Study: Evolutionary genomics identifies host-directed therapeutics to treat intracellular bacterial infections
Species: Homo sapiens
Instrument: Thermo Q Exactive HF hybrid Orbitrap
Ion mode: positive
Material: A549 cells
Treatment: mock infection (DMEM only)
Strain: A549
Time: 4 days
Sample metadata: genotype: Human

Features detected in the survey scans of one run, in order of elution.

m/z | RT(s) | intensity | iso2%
80.0495 | 207 | 1.6e6 | -
196.1589 | 208 | 2.5e5 | -
178.0332 | 208 | 7.0e5 | -
93.0447 | 209 | 7.3e5 | -
130.0321 | 209 | 4.8e5 | -
77.0390 | 209 | 3.3e5 | -
214.1055 | 209 | 2.7e5 | -
121.0396 | 210 | 2.0e6 | -
120.0807 | 210 | 1.3e6 | -
100.0393 | 210 | 2.5e5 | -
74.0964 | 211 | 2.7e6 | -
214.1001 | 211 | 5.0e5 | -
60.0446 | 213 | 1.1e6 | -
139.0444 | 214 | 5.9e5 | -
114.1277 | 214 | 3.2e5 | -
170.0811 | 214 | 2.7e6 | -
123.0552 | 214 | 2.1e6 | -
195.1571 | 214 | 4.5e5 | -
282.1196 | 214 | 4.0e5 | -
169.9772 | 214 | 3.5e5 | -
537.5351 | 214 | 3.2e5 | -
204.0865 | 214 | 5.3e5 | -
95.0604 | 214 | 3.3e5 | -
306.9599 | 214 | 2.6e5 | -
139.0793 | 214 | 2.5e5 | -
152.0705 | 214 | 2.4e5 | -
116.0706 | 216 | 1.4e6 | -
250.1284 | 216 | 9.9e5 | -
139.0451 | 216 | 4.8e5 | -
208.1541 | 216 | 2.7e5 | -
83.0604 | 217 | 1.2e6 | -
74.0964 | 218 | 2.4e6 | -
263.1422 | 218 | 3.5e5 | -
102.1277 | 219 | 2.9e6 | -
80.0495 | 219 | 1.4e6 | -
83.0604 | 219 | 1.2e6 | -
74.0964 | 221 | 2.4e6 | -
214.0800 | 221 | 4.2e5 | -
102.1277 | 223 | 2.8e6 | -
74.0964 | 223 | 2.5e6 | -
214.0989 | 223 | 5.9e5 | -
214.1012 | 223 | 4.9e5 | -
214.1051 | 223 | 2.6e5 | -
261.0903 | 224 | 3.5e5 | -
116.0706 | 224 | 1.3e6 | -
363.9813 | 224 | 3.3e5 | -
229.0641 | 224 | 3.1e5 | -
219.0797 | 225 | 1.7e6 | -
61.0398 | 225 | 1.4e6 | -
338.3415 | 225 | 8.9e5 | -
144.0655 | 225 | 7.2e5 | -
215.0483 | 225 | 6.6e5 | -
269.0563 | 225 | 2.6e5 | -
86.0964 | 225 | 1.8e6 | -
74.0964 | 226 | 2.5e6 | -
80.0495 | 226 | 1.5e6 | -
119.1260 | 226 | 1.4e6 | -
190.0531 | 226 | 1.1e6 | -
257.0064 | 226 | 3.1e5 | -
84.0808 | 227 | 8.7e5 | -
116.0706 | 227 | 1.3e6 | -
405.0047 | 227 | 3.1e5 | -
169.0607 | 227 | 3.0e5 | -
77.0390 | 228 | 3.0e5 | -
123.0916 | 228 | 4.2e5 | -
226.1801 | 228 | 2.5e5 | -
680.4799 | 228 | 3.0e5 | -
267.1450 | 228 | 2.7e5 | -
204.0978 | 229 | 3.9e5 | -
176.0916 | 229 | 2.6e5 | -
114.0913 | 229 | 1.2e6 | -
213.9792 | 230 | 8.7e5 | -
255.0061 | 230 | 1.6e6 | -
116.0706 | 230 | 1.3e6 | -
83.0604 | 230 | 1.3e6 | -
158.0811 | 230 | 9.2e5 | -
88.0757 | 230 | 7.8e5 | -
154.9901 | 230 | 6.8e5 | -
196.1801 | 230 | 2.4e5 | -
102.1277 | 230 | 2.8e6 | -
198.1764 | 230 | 3.2e5 | -
114.0913 | 231 | 1.1e6 | -
162.0760 | 232 | 1.2e6 | -
124.0393 | 232 | 2.7e5 | -
61.0399 | 232 | 1.4e6 | -
214.0999 | 233 | 4.8e5 | -
136.0757 | 233 | 5.4e5 | -
179.0701 | 233 | 3.4e5 | -
137.0597 | 233 | 3.0e5 | -
214.0800 | 234 | 3.9e5 | -
64.0159 | 234 | 2.8e5 | -
130.0862 | 234 | 8.1e5 | -
102.1277 | 236 | 2.7e6 | -
74.0964 | 236 | 2.6e6 | -
61.0398 | 236 | 1.4e6 | -
132.1018 | 236 | 8.2e5 | -
228.1957 | 236 | 5.4e5 | -
83.0604 | 237 | 1.3e6 | -
116.0706 | 238 | 1.3e6 | -
74.0964 | 240 | 2.5e6 | -
61.0398 | 240 | 1.4e6 | -
237.1232 | 240 | 6.6e5 | 9
100.0756 | 241 | 2.8e6 | -
134.0811 | 241 | 3.4e5 | -
339.3450 | 241 | 2.4e5 | -
61.0398 | 241 | 1.4e6 | -
60.0445 | 241 | 1.2e6 | -
70.0651 | 241 | 4.2e5 | -
84.0808 | 242 | 8.6e5 | -
114.0913 | 243 | 1.2e6 | -
402.2119 | 243 | 7.9e5 | -
187.1224 | 243 | 3.1e5 | -
84.0808 | 244 | 1.0e6 | -
80.0495 | 245 | 1.5e6 | -
83.0603 | 245 | 1.0e6 | -
100.0757 | 247 | 2.8e6 | -
84.0808 | 247 | 9.8e5 | -
80.0495 | 248 | 1.6e6 | -
135.1015 | 248 | 7.1e5 | -
100.0756 | 248 | 2.7e6 | -
83.0603 | 248 | 1.5e6 | -
162.0582 | 248 | 9.4e5 | -
132.1018 | 248 | 8.6e5 | -
565.5662 | 249 | 2.6e5 | -
116.0706 | 249 | 1.5e6 | -
198.0872 | 250 | 9.4e5 | -
100.0757 | 253 | 2.7e6 | -
61.0398 | 253 | 1.5e6 | -
122.0964 | 253 | 5.6e5 | -
137.0457 | 255 | 5.1e5 | -
100.0757 | 255 | 2.7e6 | -
84.0808 | 255 | 8.1e5 | -
61.0398 | 256 | 1.4e6 | -
132.1018 | 256 | 8.1e5 | -
283.1034 | 257 | 2.7e5 | -
60.0445 | 258 | 1.2e6 | -
316.1864 | 258 | 3.0e5 | -
152.0705 | 259 | 3.8e5 | -
214.0736 | 260 | 2.5e5 | -
136.0617 | 260 | 1.9e6 | -
80.0494 | 261 | 1.1e6 | -
214.0848 | 261 | 9.9e5 | -
196.1653 | 261 | 5.7e5 | -
259.9301 | 261 | 3.3e5 | -
83.0603 | 262 | 1.5e6 | -
196.0966 | 262 | 6.2e5 | -
75.0998 | 262 | 2.7e6 | -
74.0936 | 262 | 4.0e5 | -
74.0844 | 262 | 2.4e5 | -
100.0756 | 262 | 2.7e6 | -
84.0807 | 263 | 1.1e6 | -
77.0390 | 263 | 3.3e5 | -
178.0799 | 264 | 2.6e5 | -
61.0398 | 265 | 1.3e6 | -
80.0494 | 265 | 1.1e6 | -
235.1108 | 265 | 8.1e5 | -
291.1183 | 265 | 3.6e5 | -
216.9056 | 265 | 8.3e5 | -
218.9034 | 265 | 7.4e5 | -
100.0757 | 266 | 2.8e6 | -
257.9321 | 266 | 3.0e5 | -
152.0705 | 266 | 6.2e5 | -
77.0390 | 267 | 3.8e5 | -
74.1081 | 267 | 2.9e5 | -
214.1013 | 267 | 5.8e5 | -
104.1069 | 268 | 3.1e5 | -
172.0967 | 269 | 2.9e5 | -
83.0603 | 269 | 1.5e6 | -
214.1015 | 270 | 5.4e5 | -
405.2704 | 270 | 3.6e5 | -
201.1232 | 270 | 3.4e5 | -
60.0445 | 271 | 9.9e5 | -
196.1611 | 272 | 2.6e5 | -
97.0760 | 272 | 1.6e6 | -
758.5686 | 272 | 6.1e5 | -
746.6047 | 272 | 4.6e5 | 16
720.5884 | 272 | 3.2e5 | -
355.0632 | 273 | 3.5e5 | -
786.5999 | 273 | 4.0e5 | -
77.0390 | 273 | 3.7e5 | -
732.5532 | 274 | 2.3e6 | 27
760.5843 | 274 | 2.3e6 | 14
343.2952 | 274 | 5.8e5 | -
718.5735 | 274 | 5.8e5 | -
730.5369 | 274 | 2.9e5 | -
788.6146 | 274 | 2.7e5 | -
138.9952 | 274 | 1.3e6 | -
84.0808 | 275 | 1.7e6 | -
60.0445 | 275 | 1.1e6 | -
75.0935 | 275 | 3.9e5 | -
217.1545 | 276 | 2.1e6 | -
224.0116 | 276 | 4.0e5 | -
704.5239 | 276 | 3.0e5 | -
707.5409 | 276 | 2.8e5 | -
328.9151 | 276 | 2.5e5 | -
84.0808 | 276 | 1.8e6 | -
74.1079 | 277 | 3.6e5 | -
706.5381 | 277 | 6.5e5 | -
247.1652 | 277 | 4.1e5 | -
74.0992 | 279 | 4.2e5 | -
132.1019 | 280 | 1.5e6 | -
229.1547 | 280 | 4.2e5 | -
74.0997 | 280 | 3.4e5 | -
83.0604 | 280 | 1.8e6 | -
302.2073 | 280 | 8.6e5 | -
196.1590 | 280 | 2.6e5 | -
84.0808 | 281 | 2.3e6 | -
97.9687 | 281 | 6.8e5 | -
77.0390 | 281 | 3.9e5 | -
140.9616 | 281 | 3.2e5 | -
148.0426 | 282 | 4.4e5 | -
61.0398 | 282 | 1.4e6 | -
181.9881 | 282 | 9.3e5 | -
333.1476 | 282 | 3.1e5 | -
189.0733 | 282 | 3.0e5 | -
132.0654 | 282 | 3.5e5 | -
60.0445 | 283 | 1.3e6 | -
90.0550 | 283 | 3.7e5 | -
139.9632 | 283 | 2.5e5 | -
61.0398 | 283 | 1.4e6 | -
192.1594 | 284 | 1.1e6 | -
399.2598 | 284 | 2.9e5 | -
60.0575 | 284 | 2.7e5 | -
316.2229 | 284 | 5.9e5 | -
274.2739 | 284 | 3.7e5 | -
182.1903 | 284 | 2.6e5 | -
196.1798 | 284 | 2.4e5 | -
126.0661 | 284 | 2.5e5 | -
214.1016 | 285 | 5.7e5 | -
236.1504 | 286 | 1.5e6 | -
114.0913 | 286 | 1.5e6 | -
339.1773 | 287 | 1.1e6 | -
236.9703 | 287 | 6.7e5 | -
277.9968 | 287 | 3.6e5 | -
77.0389 | 287 | 3.2e5 | -
219.1742 | 287 | 2.7e5 | -
214.0779 | 288 | 7.1e5 | -
61.0398 | 289 | 1.5e6 | -
214.0772 | 289 | 7.0e5 | -
114.0613 | 289 | 3.2e5 | -
196.1590 | 289 | 2.4e5 | -
221.0953 | 291 | 7.0e5 | -
135.0844 | 291 | 4.5e5 | -
114.0616 | 291 | 3.0e5 | -
166.0861 | 291 | 4.4e5 | -
74.0600 | 291 | 3.3e5 | -
95.0855 | 291 | 2.6e5 | -
77.0390 | 292 | 4.3e5 | -
172.1191 | 292 | 2.8e5 | -
115.0632 | 293 | 6.5e5 | -
60.0575 | 293 | 3.0e5 | -
92.0369 | 293 | 2.7e5 | -
268.1829 | 293 | 2.7e5 | -
60.0445 | 293 | 1.5e6 | -
61.0398 | 293 | 1.5e6 | -
105.0739 | 293 | 4.4e5 | -
210.1348 | 293 | 2.6e5 | -
203.0483 | 293 | 2.8e6 | 6
253.1233 | 293 | 1.8e6 | -
227.1249 | 293 | 1.0e6 | -
230.1438 | 293 | 8.4e5 | -
701.5588 | 293 | 8.0e5 | -
318.3001 | 293 | 7.9e5 | -
78.1734 | 293 | 2.8e5 | -
300.1916 | 294 | 1.8e6 | -
116.1433 | 294 | 6.5e5 | -
730.5346 | 294 | 2.6e5 | -
233.1627 | 294 | 2.5e5 | -
235.1109 | 294 | 2.8e5 | -
113.1154 | 295 | 5.6e5 | -
98.5120 | 295 | 7.3e5 | -
117.0871 | 295 | 3.2e5 | -
137.0399 | 296 | 1.0e6 | -
270.1194 | 296 | 7.7e5 | -
433.2441 | 296 | 9.5e5 | -
60.0809 | 296 | 5.9e5 | -
702.5619 | 296 | 4.1e5 | -
216.1129 | 296 | 2.9e5 | -
302.1817 | 296 | 2.8e5 | -
325.1616 | 297 | 2.4e6 | -
200.1028 | 297 | 6.6e5 | -
689.5584 | 297 | 6.3e5 | -
214.1016 | 297 | 5.6e5 | -
214.0997 | 297 | 5.0e5 | -
273.0840 | 297 | 2.4e6 | -
60.0445 | 297 | 1.6e6 | -
676.5464 | 297 | 4.5e5 | -
383.2034 | 297 | 3.6e5 | -
77.0390 | 297 | 3.4e5 | -
214.0317 | 297 | 2.4e5 | -
247.1650 | 298 | 2.1e6 | -
138.0428 | 298 | 2.0e6 | -
405.1461 | 298 | 1.7e6 | -
240.1089 | 298 | 1.2e6 | -
288.1913 | 298 | 6.3e5 | -
183.0763 | 298 | 3.9e5 | -
113.0345 | 298 | 3.3e5 | -
210.0582 | 298 | 3.2e5 | -
260.1854 | 298 | 9.4e5 | -
119.0352 | 298 | 3.3e5 | -
434.3390 | 298 | 3.2e5 | -
195.0988 | 298 | 3.0e5 | -
345.0013 | 298 | 2.8e5 | -
105.0739 | 298 | 4.8e5 | -
295.0661 | 299 | 1.4e6 | -
83.0603 | 299 | 2.6e6 | -
61.0398 | 299 | 1.4e6 | -
110.0200 | 299 | 1.2e6 | -
137.0506 | 299 | 1.1e6 | -
137.0650 | 299 | 4.1e5 | -
137.0587 | 299 | 2.9e5 | -
269.1008 | 300 | 1.7e6 | -
175.0016 | 300 | 1.5e6 | -
314.2071 | 300 | 1.5e6 | -
67.0248 | 300 | 1.4e6 | -
675.5430 | 300 | 1.3e6 | -
146.0270 | 300 | 1.2e6 | -
67.0259 | 300 | 1.1e6 | -
302.1708 | 300 | 7.1e5 | -
363.0494 | 300 | 5.6e5 | -
125.1073 | 300 | 5.3e5 | -
458.0617 | 300 | 4.7e5 | -
316.2843 | 300 | 4.5e5 | -
60.0575 | 300 | 2.6e5 | -
99.0916 | 300 | 2.5e5 | -
100.0756 | 300 | 2.7e6 | -
368.0284 | 300 | 8.7e5 | -
267.1339 | 300 | 5.8e5 | -
77.0390 | 300 | 3.4e5 | -
508.3760 | 300 | 3.2e5 | -
214.0799 | 301 | 5.6e5 | -
61.0398 | 301 | 1.5e6 | -
134.1175 | 302 | 2.3e6 | -
204.0978 | 302 | 4.3e5 | -
106.0863 | 302 | 3.8e5 | -
312.1107 | 302 | 2.6e5 | -
343.2950 | 302 | 3.2e5 | -
222.9898 | 303 | 2.5e5 | -
103.1311 | 303 | 4.3e5 | -
258.1699 | 303 | 2.8e5 | -
114.1277 | 304 | 5.3e5 | -
216.0949 | 304 | 4.7e5 | -
77.0389 | 304 | 4.2e5 | -
95.0491 | 304 | 3.6e5 | -
214.0737 | 305 | 2.9e5 | -
104.0869 | 305 | 9.6e5 | -
61.0398 | 306 | 1.5e6 | -
88.1121 | 306 | 1.1e6 | -
187.1076 | 306 | 8.3e5 | -
104.0884 | 307 | 2.3e6 | -
148.1138 | 307 | 7.5e5 | -
466.3289 | 307 | 4.0e5 | -
233.1493 | 307 | 3.3e5 | -
104.1147 | 307 | 1.9e6 | -
480.3446 | 307 | 1.2e6 | -
288.1914 | 307 | 7.3e5 | -
60.0810 | 307 | 6.9e5 | -
213.9827 | 307 | 2.5e5 | -
224.9956 | 308 | 9.1e5 | -
102.0913 | 308 | 5.0e5 | -
192.1381 | 308 | 4.2e5 | -
199.1804 | 308 | 3.8e5 | -
183.9887 | 308 | 7.7e5 | -
103.8087 | 308 | 6.6e5 | -
520.3391 | 308 | 3.3e5 | -
95.0855 | 308 | 3.2e5 | -
89.0598 | 308 | 2.6e5 | -
705.5883 | 309 | 3.4e5 | -
60.0811 | 311 | 1.0e6 | -
112.0505 | 311 | 8.6e5 | -
212.0739 | 311 | 5.1e5 | -
204.0865 | 311 | 4.3e5 | -
107.1257 | 312 | 2.1e6 | -
215.0876 | 312 | 5.1e5 | -
77.0389 | 312 | 4.9e5 | -
138.0913 | 312 | 4.8e5 | -
267.1337 | 312 | 4.5e5 | -
104.4062 | 313 | 2.7e6 | -
103.8087 | 313 | 2.4e6 | -
207.2066 | 313 | 2.4e6 | -
295.2225 | 313 | 1.8e6 | -
60.0811 | 313 | 1.1e6 | -
247.1659 | 313 | 3.9e5 | -
190.0895 | 313 | 3.8e5 | -
172.9563 | 313 | 8.0e5 | -
258.1083 | 313 | 7.1e5 | -
91.0542 | 314 | 3.3e5 | -
701.5587 | 315 | 7.4e5 | -
85.0841 | 315 | 3.1e5 | -
122.0964 | 315 | 2.8e5 | -
60.0575 | 315 | 2.8e5 | -
525.3743 | 315 | 1.7e6 | -
731.0353 | 315 | 3.6e5 | -
118.1226 | 315 | 2.9e5 | -
78.1735 | 315 | 2.9e5 | -
689.5587 | 316 | 6.2e5 | -
104.1274 | 316 | 1.8e6 | -
119.0685 | 316 | 5.5e5 | -
180.1593 | 316 | 4.4e5 | -
186.9808 | 316 | 3.8e5 | -
